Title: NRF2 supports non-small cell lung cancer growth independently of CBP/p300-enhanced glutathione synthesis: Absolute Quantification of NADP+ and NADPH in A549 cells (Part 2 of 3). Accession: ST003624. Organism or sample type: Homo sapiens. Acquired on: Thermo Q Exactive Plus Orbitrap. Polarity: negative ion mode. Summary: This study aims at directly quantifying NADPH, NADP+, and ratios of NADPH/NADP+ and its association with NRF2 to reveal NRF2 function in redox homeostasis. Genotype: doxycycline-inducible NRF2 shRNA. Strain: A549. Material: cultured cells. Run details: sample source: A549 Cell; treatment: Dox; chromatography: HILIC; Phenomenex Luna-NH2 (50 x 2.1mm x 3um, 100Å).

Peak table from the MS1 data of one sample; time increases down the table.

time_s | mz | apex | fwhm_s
68 | 238.093 | 7.1e4 | 7
68 | 187.991 | 6.2e4 | 5
68 | 302.803 | 6.1e4 | 3
68 | 112.986 | 1.9e6 | 4
68 | 222.090 | 1.8e6 | 2
68 | 155.912 | 5.6e5 | 2
68 | 160.062 | 5.5e5 | 3
68 | 74.025 | 4.8e5 | 2
68 | 115.021 | 3.7e5 | 3
68 | 98.025 | 2.7e5 | 3
68 | 148.008 | 2.2e5 | 4
68 | 293.051 | 1.6e5 | 3
68 | 128.960 | 1.5e5 | 5
68 | 334.912 | 1.1e5 | 1
68 | 458.652 | 9.8e4 | 3
68 | 114.025 | 9.4e4 | 4
68 | 223.956 | 9.4e4 | 2
68 | 132.901 | 9.3e4 | 4
68 | 252.109 | 7.8e4 | 7
68 | 171.832 | 7.6e4 | 3
68 | 287.990 | 6.9e4 | 4
68 | 238.899 | 6.6e4 | 4
68 | 129.033 | 6.6e4 | 3
68 | 137.892 | 6.5e4 | 4
68 | 402.689 | 6.3e4 | 4
68 | 130.890 | 1.6e6 | 2
68 | 218.104 | 1.4e6 | 4
68 | 102.957 | 1.3e6 | 6
68 | 217.083 | 7.9e5 | 11
68 | 116.036 | 5.0e5 | 2
68 | 254.080 | 3.8e5 | 3
68 | 288.986 | 2.9e5 | 7
68 | 236.096 | 1.9e5 | 6
68 | 84.046 | 1.5e5 | 2
68 | 184.073 | 1.4e5 | 4
68 | 173.057 | 1.4e5 | 4
68 | 104.036 | 1.0e5 | 2
68 | 159.906 | 8.0e4 | 2
68 | 133.888 | 7.7e4 | 2
68 | 416.667 | 7.6e4 | 4
